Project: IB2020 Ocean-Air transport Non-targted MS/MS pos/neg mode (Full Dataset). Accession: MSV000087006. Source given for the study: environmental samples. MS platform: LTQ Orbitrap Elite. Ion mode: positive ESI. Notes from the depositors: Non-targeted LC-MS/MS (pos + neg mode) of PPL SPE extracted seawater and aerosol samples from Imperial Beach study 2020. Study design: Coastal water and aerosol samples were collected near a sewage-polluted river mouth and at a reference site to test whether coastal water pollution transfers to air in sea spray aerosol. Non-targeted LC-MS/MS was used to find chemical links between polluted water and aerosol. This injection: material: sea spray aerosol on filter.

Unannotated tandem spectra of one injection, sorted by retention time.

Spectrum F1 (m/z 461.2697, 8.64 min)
#m/z (Th),Relative
261.146,0.04
376.167,0.18
377.174,1.00

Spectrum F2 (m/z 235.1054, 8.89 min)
#m/z (Th),Relative
111.053,0.20
151.039,0.49
152.042,0.03
235.106,1.00

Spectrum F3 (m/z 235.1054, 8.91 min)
#m/z (Th),Relative
111.053,0.18
151.039,0.47
235.106,1.00

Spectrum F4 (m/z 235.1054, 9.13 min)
#m/z (Th),Relative
111.053,0.16
151.038,0.43
217.158,0.03
235.106,1.00

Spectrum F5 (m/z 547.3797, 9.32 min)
#m/z (Th),Relative
546.332,0.10
547.381,1.00

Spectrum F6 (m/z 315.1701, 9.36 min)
#m/z (Th),Relative
114.961,0.04
153.102,0.03
154.108,0.33
170.085,0.61
181.086,0.03
186.164,0.04
187.111,0.04
251.058,0.05
283.114,0.10
315.169,1.00

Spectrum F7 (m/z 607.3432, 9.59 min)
#m/z (Th),Relative
327.215,0.01
521.269,0.01
607.343,1.00

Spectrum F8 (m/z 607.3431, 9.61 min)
#m/z (Th),Relative
606.425,0.14
607.343,1.00
607.424,0.05

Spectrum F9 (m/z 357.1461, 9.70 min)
#m/z (Th),Relative
83.086,0.01
95.085,0.01
97.101,0.01
109.101,0.02
125.096,0.01
135.117,0.01
147.117,0.01
339.194,0.01
339.232,0.02
357.147,1.00

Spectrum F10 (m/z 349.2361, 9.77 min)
#m/z (Th),Relative
59.050,0.06
71.085,0.22
95.085,0.05
109.101,0.07
117.091,0.05
127.075,0.05
257.189,0.08
331.225,0.07
331.261,0.06
349.233,1.00

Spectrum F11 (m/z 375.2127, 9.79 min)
#m/z (Th),Relative
95.085,0.62
109.101,0.84
121.100,0.64
133.101,0.57
135.117,0.58
149.023,0.55
235.071,0.68
339.248,0.50
357.240,0.99
357.276,1.00

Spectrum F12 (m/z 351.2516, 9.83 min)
#m/z (Th),Relative
109.100,0.14
123.116,0.15
195.173,0.13
273.220,0.19
283.204,0.47
301.215,0.40
315.230,0.18
319.226,0.22
333.242,0.55
351.247,1.00

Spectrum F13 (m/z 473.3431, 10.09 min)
#m/z (Th),Relative
473.284,0.13
473.343,1.00

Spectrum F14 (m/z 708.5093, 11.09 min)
#m/z (Th),Relative
111.041,0.82
121.016,0.96
192.152,0.86
229.801,0.94
328.673,0.90
413.672,0.84
451.045,0.98
502.068,0.91
545.717,0.85
587.399,1.00

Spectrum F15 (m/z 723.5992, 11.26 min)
#m/z (Th),Relative
61.888,0.01
137.954,0.01
160.176,0.01
250.855,0.01
335.215,0.01
390.129,0.01
495.220,0.01
528.609,0.01
549.337,0.01
723.599,1.00

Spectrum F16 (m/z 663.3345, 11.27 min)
#m/z (Th),Relative
439.200,0.09
491.334,0.02
495.264,0.44
505.346,0.02
543.390,0.05
551.328,0.17
607.385,0.02
663.326,1.00

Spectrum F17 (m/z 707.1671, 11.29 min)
#m/z (Th),Relative
86.883,0.05
89.053,0.04
113.087,0.04
197.079,0.04
401.153,0.04
423.197,0.05
455.830,0.05
536.696,0.06
622.250,0.04
707.172,1.00

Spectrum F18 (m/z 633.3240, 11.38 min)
#m/z (Th),Relative
142.937,0.01
159.116,0.01
237.052,0.01
271.050,0.01
350.927,0.01
461.324,0.01
475.335,0.01
513.372,0.04
514.370,0.01
633.323,1.00

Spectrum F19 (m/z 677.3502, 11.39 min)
#m/z (Th),Relative
195.099,0.01
211.095,0.01
421.219,0.02
489.352,0.02
505.349,0.02
557.401,0.03
558.403,0.01
567.462,0.01
617.431,0.01
677.349,1.00

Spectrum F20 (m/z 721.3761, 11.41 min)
#m/z (Th),Relative
211.094,0.06
227.127,0.02
249.110,0.02
397.273,0.05
437.211,0.06
511.398,0.02
533.380,0.11
534.383,0.02
601.421,0.03
721.376,1.00

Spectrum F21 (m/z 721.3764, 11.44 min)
#m/z (Th),Relative
211.094,0.05
217.245,0.02
300.307,0.02
397.276,0.11
437.213,0.05
528.218,0.02
533.380,0.04
601.424,0.05
621.258,0.02
721.374,1.00

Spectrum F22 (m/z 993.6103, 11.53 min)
#m/z (Th),Relative
201.111,0.05
313.237,0.12
481.275,0.18
482.275,0.05
535.322,0.20
536.323,0.06
681.377,0.13
682.375,0.04
735.415,0.06
993.607,1.00

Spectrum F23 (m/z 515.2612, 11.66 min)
#m/z (Th),Relative
123.042,0.01
142.938,0.01
147.081,0.01
245.931,0.01
383.112,0.01
395.311,0.03
397.201,0.01
457.397,0.01
513.539,0.01
515.261,1.00

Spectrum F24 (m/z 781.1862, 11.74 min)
#m/z (Th),Relative
83.068,0.03
86.025,0.04
118.894,0.04
332.795,0.04
333.090,0.04
372.382,0.04
428.165,0.04
781.186,1.00

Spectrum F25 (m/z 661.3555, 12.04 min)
#m/z (Th),Relative
126.034,0.03
202.230,0.03
211.162,0.03
219.972,0.03
405.223,0.04
470.835,0.03
489.353,0.11
495.072,0.03
560.047,0.03
661.348,1.00

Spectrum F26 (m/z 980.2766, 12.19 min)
#m/z (Th),Relative
91.057,0.17
149.045,0.14
167.055,0.49
225.042,0.35
239.094,0.66
299.061,1.00
344.977,0.16
355.069,0.41
359.027,0.79
415.036,0.13

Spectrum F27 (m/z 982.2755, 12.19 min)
#m/z (Th),Relative
167.055,0.46
225.042,0.39
239.094,0.76
299.061,1.00
300.061,0.44
301.059,0.24
355.070,0.30
359.027,0.66
360.028,0.24
361.025,0.31

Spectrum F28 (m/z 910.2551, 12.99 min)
#m/z (Th),Relative
167.055,0.58
239.094,0.78
241.091,0.45
299.061,0.54
300.061,0.38
301.059,0.46
357.067,0.57
359.025,0.56
360.028,0.44
361.025,1.00

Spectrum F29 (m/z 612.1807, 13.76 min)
#m/z (Th),Relative
91.057,0.34
167.055,0.37
239.094,0.63
241.090,0.29
299.061,0.44
301.058,0.36
355.068,0.69
356.068,0.37
357.067,1.00
375.076,0.23

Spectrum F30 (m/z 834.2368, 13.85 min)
#m/z (Th),Relative
167.055,0.71
225.041,0.31
239.094,1.00
299.061,1.00
300.062,0.46
301.058,0.42
355.069,0.86
356.069,0.44
357.067,0.67
359.026,0.41

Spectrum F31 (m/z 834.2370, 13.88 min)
#m/z (Th),Relative
167.055,0.65
239.094,1.00
299.061,1.00
300.061,0.54
301.057,0.53
355.069,0.80
356.069,0.48
357.066,0.64
359.027,0.50
361.024,0.34

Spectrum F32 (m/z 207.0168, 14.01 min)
#m/z (Th),Relative
115.964,0.84
133.974,1.00
156.990,0.32
161.096,0.07
165.990,0.18
184.001,0.39
189.054,0.05
189.090,0.04
189.127,0.07
207.017,0.07

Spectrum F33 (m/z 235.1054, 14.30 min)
#m/z (Th),Relative
111.053,0.19
151.038,0.47
211.927,0.02
217.159,0.03
235.106,1.00

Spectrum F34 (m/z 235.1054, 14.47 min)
#m/z (Th),Relative
111.053,0.17
151.038,0.51
217.122,0.03
217.158,0.02
235.106,1.00

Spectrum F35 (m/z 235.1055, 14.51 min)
#m/z (Th),Relative
111.053,0.16
151.038,0.45
217.086,0.02
235.106,1.00

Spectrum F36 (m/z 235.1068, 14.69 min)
#m/z (Th),Relative
111.053,0.16
151.039,0.48
217.122,0.03
217.158,0.02
235.106,1.00

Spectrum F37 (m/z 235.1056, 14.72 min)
#m/z (Th),Relative
111.053,0.16
151.038,0.51
217.120,0.02
217.158,0.02
235.106,1.00

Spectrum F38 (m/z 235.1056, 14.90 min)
#m/z (Th),Relative
111.053,0.15
151.038,0.45
235.106,1.00

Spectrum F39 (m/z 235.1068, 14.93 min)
#m/z (Th),Relative
111.053,0.15
151.038,0.47
189.126,0.02
235.106,1.00

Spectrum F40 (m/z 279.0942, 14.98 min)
#m/z (Th),Relative
149.961,0.01
165.973,0.01
179.973,0.01
191.069,0.02
209.085,0.01
221.788,0.01
279.093,1.00

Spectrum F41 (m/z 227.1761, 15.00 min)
#m/z (Th),Relative
100.112,0.62
209.164,0.42
227.175,1.00

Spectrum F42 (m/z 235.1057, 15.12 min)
#m/z (Th),Relative
111.053,0.16
151.038,0.45
175.112,0.02
189.127,0.02
217.085,0.02
217.122,0.02
217.158,0.02
235.106,1.00

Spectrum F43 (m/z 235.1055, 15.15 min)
#m/z (Th),Relative
111.053,0.19
151.038,0.49
217.086,0.02
217.122,0.03
217.158,0.02
235.106,1.00

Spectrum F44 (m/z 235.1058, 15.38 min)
#m/z (Th),Relative
111.053,0.19
147.080,0.04
151.039,0.55
175.074,0.05
179.105,0.04
189.090,0.04
189.126,0.04
217.085,0.06
217.121,0.07
235.105,1.00

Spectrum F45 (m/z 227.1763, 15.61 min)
#m/z (Th),Relative
100.111,0.59
117.139,0.03
209.164,0.44
227.174,1.00

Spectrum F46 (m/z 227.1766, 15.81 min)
#m/z (Th),Relative
100.112,0.62
199.076,0.03
209.164,0.46
227.175,1.00
